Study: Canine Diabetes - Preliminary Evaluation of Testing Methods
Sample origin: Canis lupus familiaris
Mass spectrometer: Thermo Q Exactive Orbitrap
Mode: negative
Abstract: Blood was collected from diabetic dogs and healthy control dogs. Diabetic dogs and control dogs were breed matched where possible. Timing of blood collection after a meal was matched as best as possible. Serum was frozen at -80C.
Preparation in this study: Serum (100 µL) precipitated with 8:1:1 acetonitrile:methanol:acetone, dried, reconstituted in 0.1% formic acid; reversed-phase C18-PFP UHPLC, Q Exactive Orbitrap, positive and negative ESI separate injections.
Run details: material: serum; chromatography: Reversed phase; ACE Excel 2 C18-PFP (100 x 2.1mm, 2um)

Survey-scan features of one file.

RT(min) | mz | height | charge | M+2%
0.68 | 524.6873 | 5.7e5 | - | -
0.68 | 812.4852 | 4.0e5 | - | -
0.68 | 172.8306 | 2.9e5 | - | -
0.68 | 168.8363 | 2.7e5 | - | -
0.68 | 584.6446 | 2.7e5 | - | -
0.68 | 158.9785 | 2.6e5 | - | -
0.68 | 816.4824 | 2.6e5 | - | -
0.68 | 176.9622 | 2.3e5 | - | -
0.68 | 653.5428 | 2.1e5 | - | -
0.68 | 551.6697 | 2.1e5 | - | -
0.68 | 643.6223 | 1.9e5 | - | -
0.68 | 810.4798 | 1.9e5 | - | -
0.68 | 824.5100 | 1.8e5 | - | -
0.68 | 517.6762 | 1.7e5 | - | -
0.68 | 614.6420 | 1.7e5 | - | -
0.68 | 468.7254 | 1.6e5 | - | -
0.68 | 623.5649 | 1.6e5 | - | -
0.68 | 136.8723 | 1.5e5 | - | -
0.68 | 642.6049 | 1.5e5 | - | -
0.68 | 593.5854 | 1.3e5 | - | -
0.68 | 154.8984 | 1.3e5 | - | -
0.68 | 556.6850 | 1.2e5 | - | -
0.68 | 644.6363 | 1.2e5 | - | -
0.68 | 673.5988 | 1.0e5 | - | -
0.68 | 792.4257 | 5.8e5 | - | -
0.68 | 458.6968 | 3.8e5 | - | -
0.68 | 508.6706 | 3.7e5 | - | -
0.68 | 626.5844 | 3.5e5 | - | -
0.68 | 808.4609 | 2.7e5 | - | -
0.68 | 507.6479 | 2.6e5 | - | -
0.68 | 516.6549 | 2.4e5 | - | -
0.68 | 633.5953 | 2.2e5 | - | -
0.68 | 652.5414 | 2.0e5 | - | -
0.68 | 654.5365 | 2.0e5 | - | -
0.68 | 662.5721 | 1.9e5 | - | -
0.68 | 647.5300 | 1.8e5 | - | -
0.68 | 750.5100 | 1.6e5 | - | -
0.68 | 668.5879 | 1.5e5 | - | -
0.68 | 800.4069 | 1.4e5 | - | -
0.68 | 134.8753 | 1.4e5 | - | -
0.68 | 617.5518 | 1.4e5 | - | -
0.68 | 651.5448 | 1.3e5 | - | -
0.68 | 501.6344 | 1.3e5 | - | -
0.68 | 174.8284 | 1.1e5 | - | -
0.68 | 862.4075 | 1.0e5 | - | -
0.68 | 802.4592 | 5.0e5 | - | -
0.68 | 566.6268 | 4.8e5 | - | -
0.68 | 814.4822 | 3.8e5 | - | -
0.68 | 694.5710 | 2.6e5 | - | -
0.68 | 690.5351 | 2.4e5 | - | -
0.68 | 609.6284 | 2.2e5 | - | -
0.68 | 603.6163 | 1.9e5 | - | -
0.68 | 692.5486 | 1.8e5 | - | -
0.68 | 400.7378 | 1.8e5 | - | -
0.68 | 756.5191 | 1.7e5 | - | -
0.68 | 550.6721 | 1.6e5 | - | -
0.68 | 683.5171 | 1.5e5 | - | -
0.68 | 704.5069 | 1.5e5 | - | -
0.68 | 681.5237 | 1.3e5 | - | -
0.68 | 565.6057 | 1.2e5 | - | -
0.68 | 483.6827 | 1.0e5 | - | -
0.69 | 274.7921 | 6.7e5 | - | -
0.69 | 804.4546 | 6.3e5 | - | -
0.69 | 574.6154 | 4.9e5 | - | -
0.69 | 810.3877 | 3.3e5 | - | -
0.69 | 746.4956 | 2.3e5 | - | -
0.69 | 657.5587 | 2.2e5 | - | -
0.69 | 684.5432 | 2.1e5 | - | -
0.69 | 627.5792 | 2.0e5 | - | -
0.69 | 634.5967 | 1.9e5 | - | -
0.69 | 546.6552 | 1.9e5 | - | -
0.69 | 659.5553 | 1.8e5 | - | -
0.69 | 754.5241 | 1.8e5 | - | -
0.69 | 576.6114 | 1.8e5 | - | -
0.69 | 744.4963 | 1.7e5 | - | -
0.69 | 635.5921 | 1.6e5 | - | -
0.69 | 545.6565 | 1.4e5 | - | -
0.69 | 650.5279 | 1.4e5 | - | -
0.69 | 648.5308 | 1.4e5 | - | -
0.69 | 638.5621 | 1.3e5 | - | -
0.69 | 661.5279 | 1.1e5 | - | -
0.69 | 874.4316 | 1.1e5 | - | -
0.69 | 505.6510 | 1.1e5 | - | -
0.69 | 643.5750 | 9.3e4 | - | -
0.69 | 398.7409 | 6.6e5 | - | -
0.69 | 628.5792 | 6.1e5 | 1 | 75
0.69 | 470.6771 | 5.5e5 | - | -
0.69 | 578.5633 | 5.0e5 | - | -
0.69 | 806.4554 | 4.8e5 | - | -
0.69 | 686.5397 | 4.7e5 | 1 | 89
0.69 | 696.5687 | 4.0e5 | - | -
0.69 | 332.7510 | 3.9e5 | - | -
0.69 | 698.5651 | 3.1e5 | - | -
0.69 | 472.6752 | 3.0e5 | - | -
0.69 | 530.6336 | 2.7e5 | - | -
0.69 | 818.4238 | 2.5e5 | - | -
0.69 | 599.5987 | 2.3e5 | - | -
0.69 | 590.5884 | 2.3e5 | - | -
0.69 | 800.4590 | 2.2e5 | - | -
0.69 | 658.5602 | 2.1e5 | - | -
0.69 | 595.5835 | 2.0e5 | - | -
0.69 | 667.5872 | 1.8e5 | - | -
0.69 | 663.5718 | 1.8e5 | - | -
0.69 | 637.6106 | 1.6e5 | - | -
0.69 | 594.5837 | 1.5e5 | - | -
0.69 | 824.4192 | 1.5e5 | - | -
0.69 | 624.5622 | 1.5e5 | - | -
0.69 | 602.5685 | 1.5e5 | - | -
0.69 | 656.5721 | 1.4e5 | - | -
0.69 | 717.5161 | 1.4e5 | - | -
0.69 | 836.4000 | 1.2e5 | - | -
0.69 | 716.5210 | 1.2e5 | - | -
0.69 | 617.6143 | 1.2e5 | - | -
0.69 | 864.4064 | 1.1e5 | - | -
0.69 | 536.6282 | 1.0e5 | - | -
0.69 | 219.8773 | 9.5e4 | - | -
0.69 | 586.5949 | 5.6e5 | - | -
0.69 | 588.5938 | 4.8e5 | - | -
0.69 | 478.7087 | 4.4e5 | - | -
0.69 | 410.7211 | 4.4e5 | - | -
0.69 | 350.7651 | 4.3e5 | - | -
0.69 | 584.5972 | 4.2e5 | - | -
0.69 | 528.6363 | 4.0e5 | - | -
0.69 | 820.4234 | 3.9e5 | - | -
0.69 | 420.7501 | 3.5e5 | - | -
0.69 | 526.6381 | 2.9e5 | - | -
0.69 | 580.5611 | 2.5e5 | - | -
0.69 | 604.6130 | 2.4e5 | - | -
0.69 | 408.7247 | 2.3e5 | - | -
0.69 | 298.7979 | 2.2e5 | - | -
0.69 | 466.6827 | 2.2e5 | - | -
0.69 | 646.5476 | 2.1e5 | - | -
0.69 | 644.5506 | 2.0e5 | - | -
0.69 | 575.6355 | 1.9e5 | - | -
0.69 | 601.5958 | 1.8e5 | - | -
0.69 | 605.6138 | 1.7e5 | - | -
0.69 | 625.5611 | 1.7e5 | - | -
0.69 | 600.6027 | 1.7e5 | - | -
0.69 | 356.7569 | 1.6e5 | - | -
0.69 | 342.7792 | 1.6e5 | - | -
0.69 | 541.6402 | 1.6e5 | - | -
0.69 | 666.5427 | 1.5e5 | - | -
0.69 | 832.4504 | 1.5e5 | - | -
0.69 | 608.5857 | 1.4e5 | - | -
0.69 | 515.6795 | 1.4e5 | - | -
0.69 | 526.6821 | 1.4e5 | - | -
0.69 | 613.5983 | 1.4e5 | - | -
0.69 | 636.5663 | 1.4e5 | - | -
0.69 | 693.5475 | 1.2e5 | - | -
0.69 | 665.5472 | 1.2e5 | - | -
0.69 | 582.5557 | 1.1e5 | - | -
0.69 | 592.5841 | 1.0e5 | - | -
0.69 | 290.7663 | 9.8e4 | - | -
0.69 | 300.7487 | 9.6e4 | - | -
0.70 | 354.7595 | 5.7e5 | - | -
0.70 | 468.6796 | 5.4e5 | - | -
0.70 | 412.7184 | 4.3e5 | - | -
0.70 | 822.4253 | 3.2e5 | - | -
0.70 | 364.7884 | 2.6e5 | - | -
0.70 | 579.6506 | 2.4e5 | - | -
0.70 | 418.7530 | 2.3e5 | - | -
0.70 | 238.8422 | 2.0e5 | - | -
0.70 | 612.5991 | 2.0e5 | - | -
0.70 | 279.8329 | 2.0e5 | - | -
0.70 | 670.5572 | 1.5e5 | - | -
0.70 | 582.6012 | 1.5e5 | - | -
0.70 | 602.6141 | 1.3e5 | - | -
0.70 | 662.5249 | 1.3e5 | - | -
0.70 | 712.5417 | 1.2e5 | - | -
0.70 | 838.4858 | 1.2e5 | - | -
0.70 | 667.5399 | 1.1e5 | - | -
0.70 | 486.6521 | 1.1e5 | - | -
0.70 | 872.4387 | 1.1e5 | - | -
0.70 | 671.5556 | 1.1e5 | - | -
0.70 | 702.5125 | 1.1e5 | - | -
0.70 | 236.8450 | 5.6e5 | - | -
0.70 | 362.7911 | 5.4e5 | - | -
0.70 | 350.8111 | 4.6e5 | - | -
0.70 | 596.6233 | 4.3e5 | - | -
0.70 | 480.7066 | 3.7e5 | - | -
0.70 | 598.6228 | 2.9e5 | - | -
0.70 | 538.6652 | 2.5e5 | - | -
0.70 | 199.0336 | 2.5e5 | - | -
0.70 | 604.6554 | 2.5e5 | - | -
0.70 | 476.7115 | 2.3e5 | - | -
0.70 | 546.6963 | 2.3e5 | - | -
0.70 | 830.4567 | 2.0e5 | - | -
0.70 | 372.8198 | 1.8e5 | - | -
0.70 | 654.5827 | 1.8e5 | - | -
0.70 | 414.7154 | 1.6e5 | - | -
0.70 | 622.6293 | 1.4e5 | - | -
0.70 | 592.6292 | 1.4e5 | - | -
0.70 | 540.6615 | 1.3e5 | - | -
0.70 | 534.6702 | 1.3e5 | - | -
0.70 | 660.5296 | 1.3e5 | - | -
0.70 | 840.4782 | 1.2e5 | - | -
0.70 | 474.6719 | 1.2e5 | - | -
0.70 | 230.8110 | 9.8e4 | - | -
0.70 | 549.6726 | 8.5e4 | - | -
0.70 | 164.9095 | 6.5e5 | - | -
0.70 | 304.8324 | 6.2e5 | - | -
0.70 | 191.9950 | 5.5e5 | - | -
0.70 | 302.8350 | 5.3e5 | - | -
0.70 | 234.8481 | 4.9e5 | - | -
0.70 | 594.6265 | 3.9e5 | - | -
0.70 | 360.7941 | 3.9e5 | - | -
0.70 | 244.8764 | 3.3e5 | - | -
0.70 | 536.6672 | 3.1e5 | - | -
0.70 | 424.8329 | 3.1e5 | - | -
0.70 | 422.7472 | 2.8e5 | - | -
0.70 | 292.8521 | 2.7e5 | - | -
0.70 | 606.6532 | 2.5e5 | - | -
0.70 | 306.8300 | 2.4e5 | - | -
0.70 | 488.7374 | 2.3e5 | - | -
0.70 | 287.8652 | 2.2e5 | - | -
0.70 | 430.7787 | 2.2e5 | - | -
0.70 | 370.8226 | 2.1e5 | - | -
0.70 | 490.7349 | 1.8e5 | - | -
0.70 | 482.7037 | 1.8e5 | - | -
0.70 | 120.9280 | 1.7e5 | - | -
0.70 | 596.7125 | 1.7e5 | - | -
0.70 | 486.7401 | 1.4e5 | - | -
0.70 | 608.7352 | 1.2e5 | - | -
0.70 | 671.6035 | 1.2e5 | - | -
0.70 | 161.9940 | 4.3e5 | - | -
0.70 | 146.9064 | 3.3e5 | - | -
0.70 | 148.9042 | 2.9e5 | - | -
0.70 | 246.8739 | 2.0e5 | - | -
0.70 | 128.9597 | 1.9e5 | - | -
0.70 | 312.8643 | 1.8e5 | - | -
0.71 | 156.0279 | 4.8e5 | - | -
0.71 | 125.0244 | 4.2e5 | - | -
0.71 | 85.0290 | 3.9e5 | - | -
0.71 | 226.8871 | 1.1e5 | - | -
0.71 | 334.1258 | 6.7e5 | - | -
0.71 | 576.5662 | 6.3e5 | - | -
0.71 | 74.0241 | 6.0e5 | - | -
0.71 | 556.5972 | 4.0e5 | - | -
0.71 | 574.5679 | 3.7e5 | - | -
0.71 | 462.6456 | 3.3e5 | - | -
0.71 | 790.4276 | 2.9e5 | - | -
0.71 | 814.3918 | 2.7e5 | - | -
0.71 | 516.6100 | 2.6e5 | - | -
0.71 | 736.4634 | 1.9e5 | - | -
0.71 | 636.5203 | 1.6e5 | - | -
0.71 | 738.4622 | 1.6e5 | - | -
0.71 | 464.6423 | 1.4e5 | - | -
0.71 | 506.6254 | 6.1e5 | - | -
0.71 | 618.5499 | 5.9e5 | 1 | 94
0.71 | 798.4145 | 5.7e5 | - | -
0.71 | 678.5049 | 5.6e5 | - | -
0.71 | 100.0037 | 5.3e5 | - | -
0.71 | 448.6679 | 5.3e5 | - | -
0.71 | 498.6392 | 5.0e5 | - | -
0.71 | 390.7088 | 4.7e5 | - | -
0.71 | 676.5074 | 4.3e5 | - | -
0.71 | 518.6069 | 4.3e5 | - | -
0.71 | 402.6895 | 4.0e5 | - | -
0.71 | 622.5443 | 3.9e5 | - | -
0.71 | 460.6483 | 3.8e5 | - | -
0.71 | 520.6047 | 3.8e5 | - | -
0.71 | 616.5534 | 3.6e5 | - | -
0.71 | 190.0384 | 3.6e5 | - | -
0.71 | 458.6511 | 3.6e5 | - | -
0.71 | 340.7363 | 3.5e5 | - | -
0.71 | 404.6864 | 3.3e5 | - | -
0.71 | 566.5821 | 3.2e5 | - | -
0.71 | 136.8629 | 3.1e5 | - | -
0.71 | 196.8339 | 2.9e5 | - | -
0.71 | 269.9798 | 2.4e5 | - | -
0.71 | 680.5013 | 2.4e5 | - | -
0.71 | 450.6659 | 2.4e5 | - | -
0.71 | 674.5107 | 2.3e5 | - | -
0.71 | 522.6008 | 2.2e5 | - | -
0.71 | 456.6537 | 2.0e5 | - | -
0.71 | 728.6421 | 2.0e5 | - | -
0.71 | 271.9771 | 1.8e5 | - | -
0.71 | 170.9939 | 1.7e5 | - | -
0.71 | 398.6952 | 1.6e5 | - | -
0.72 | 342.7334 | 6.4e5 | - | -
0.72 | 224.8190 | 5.7e5 | - | -
0.72 | 344.7308 | 5.2e5 | - | -
0.72 | 400.6924 | 4.3e5 | - | -
0.72 | 668.6878 | 3.8e5 | - | -
0.72 | 610.7292 | 3.7e5 | - | -
0.72 | 140.8726 | 3.6e5 | - | -
0.72 | 556.7633 | 3.6e5 | - | -
0.72 | 272.9920 | 3.5e5 | - | -
0.72 | 614.7224 | 3.4e5 | - | -
0.72 | 126.9223 | 2.7e5 | - | -
0.72 | 148.9437 | 2.7e5 | - | -
0.72 | 413.8013 | 2.6e5 | - | -
0.72 | 160.0383 | 2.5e5 | - | -
0.72 | 284.8458 | 2.1e5 | - | -
0.72 | 231.0099 | 2.0e5 | - | -
0.72 | 444.8838 | 1.8e5 | - | -
0.72 | 194.8365 | 1.1e5 | - | -
0.72 | 229.0123 | 6.7e5 | - | -
0.72 | 380.8902 | 6.3e5 | - | -
0.72 | 554.7658 | 6.1e5 | - | -
0.72 | 328.9662 | 5.8e5 | - | -
0.72 | 552.7690 | 5.7e5 | - | -
0.72 | 492.8138 | 5.1e5 | - | -
0.72 | 415.7981 | 4.9e5 | - | -
0.72 | 355.8415 | 4.9e5 | - | -
0.72 | 612.7257 | 4.6e5 | - | -
0.72 | 359.8359 | 3.7e5 | - | -
0.72 | 550.7715 | 3.5e5 | - | -
0.72 | 289.0213 | 3.0e5 | - | -
0.72 | 440.8468 | 2.9e5 | - | -
0.72 | 274.9892 | 2.8e5 | - | -
0.72 | 446.8812 | 2.7e5 | - | -
0.72 | 301.8768 | 2.7e5 | - | -
0.72 | 475.7538 | 2.5e5 | - | -
0.72 | 417.7950 | 2.5e5 | - | -
0.72 | 350.0166 | 2.3e5 | - | -
0.72 | 304.0703 | 5.8e5 | - | -
0.72 | 332.9471 | 5.7e5 | - | -
0.72 | 128.0354 | 4.6e5 | - | -
0.72 | 330.9493 | 4.2e5 | - | -
0.72 | 170.8550 | 3.1e5 | - | -
0.72 | 313.1135 | 3.0e5 | - | -
0.72 | 231.0636 | 2.9e5 | - | -
0.72 | 132.0302 | 2.7e5 | - | -
0.72 | 384.9541 | 2.2e5 | - | -
0.72 | 273.0042 | 2.2e5 | - | -
0.72 | 243.9181 | 1.2e5 | - | -
0.72 | 388.9227 | 1.2e5 | - | -
0.73 | 146.0590 | 4.9e5 | - | -
0.73 | 99.0084 | 4.4e5 | - | -
0.73 | 157.0141 | 3.8e5 | - | -
0.73 | 211.0790 | 3.8e5 | - | -
0.73 | 338.9637 | 3.6e5 | - | -
0.73 | 250.9932 | 1.6e5 | - | -
0.73 | 340.9608 | 1.4e5 | - | -
0.73 | 216.9469 | 6.5e5 | - | -
0.73 | 341.0160 | 5.7e5 | - | -
0.73 | 71.0129 | 5.5e5 | - | -
0.73 | 283.0014 | 4.1e5 | - | -
0.73 | 187.9530 | 3.0e5 | - | -
0.73 | 157.0087 | 2.8e5 | - | -
0.73 | 398.9756 | 2.8e5 | - | -
0.73 | 196.0145 | 2.7e5 | - | -
0.73 | 129.9944 | 2.5e5 | - | -
0.73 | 233.0239 | 2.3e5 | - | -
0.73 | 400.9716 | 1.3e5 | - | -
0.73 | 182.9505 | 5.4e5 | - | -
0.73 | 286.0592 | 2.7e5 | - | -
0.73 | 198.0251 | 2.5e5 | - | -
0.73 | 189.9495 | 2.1e5 | - | -
0.73 | 146.9936 | 1.9e5 | - | -
0.73 | 357.0606 | 1.2e5 | - | -
0.74 | 343.0142 | 5.3e5 | - | -
0.74 | 240.0332 | 4.4e5 | - | -
0.74 | 214.7103 | 4.0e5 | - | -
0.74 | 261.0766 | 3.3e5 | - | -
0.74 | 216.6923 | 2.5e5 | - | -
0.74 | 115.0036 | 5.6e5 | - | -
0.74 | 189.0040 | 5.5e5 | - | -
0.74 | 147.0298 | 5.1e5 | - | -
0.74 | 167.9973 | 3.9e5 | - | -
0.74 | 239.0413 | 3.4e5 | - | -
0.74 | 141.0195 | 3.2e5 | - | -
0.74 | 219.0445 | 2.8e5 | - | -
0.74 | 393.0811 | 2.7e5 | - | -
0.74 | 230.9838 | 2.5e5 | - | -
0.74 | 258.0430 | 1.1e5 | - | -
0.74 | 105.0189 | 1.0e5 | - | -
0.74 | 365.0903 | 4.7e5 | - | -
0.74 | 150.0229 | 3.6e5 | - | -
0.74 | 207.0149 | 3.5e5 | - | -
0.74 | 205.0351 | 2.8e5 | - | -
0.74 | 127.0036 | 2.6e5 | - | -
0.74 | 189.0346 | 2.3e5 | - | -
0.74 | 122.9855 | 2.0e5 | - | -
0.74 | 185.0034 | 1.3e5 | - | -
0.75 | 82.9536 | 6.2e5 | - | -
0.75 | 219.0148 | 4.4e5 | - | -
0.75 | 237.0251 | 3.8e5 | - | -
0.75 | 162.0408 | 3.3e5 | - | -
0.75 | 100.0163 | 3.1e5 | - | -
0.75 | 79.9565 | 2.9e5 | - | -
0.75 | 409.0798 | 2.8e5 | - | -
0.75 | 130.9986 | 2.7e5 | - | -
0.75 | 363.0748 | 2.4e5 | - | -
0.75 | 122.9758 | 5.7e5 | - | -
0.75 | 267.0355 | 5.7e5 | - | -
0.75 | 555.1554 | 5.4e5 | - | -
0.75 | 183.0069 | 5.4e5 | - | -
0.75 | 152.9958 | 4.9e5 | - | -
0.75 | 547.1687 | 4.6e5 | - | -
0.75 | 410.0989 | 3.5e5 | - | -
0.75 | 352.0937 | 3.5e5 | - | -
0.75 | 305.0546 | 3.3e5 | - | -
0.75 | 554.1601 | 2.5e5 | - | -
0.75 | 339.1100 | 2.1e5 | - | -
0.75 | 187.0375 | 6.7e5 | - | -
0.75 | 383.0999 | 6.4e5 | - | -
0.75 | 195.9922 | 5.6e5 | - | -
0.75 | 205.0522 | 4.7e5 | - | -
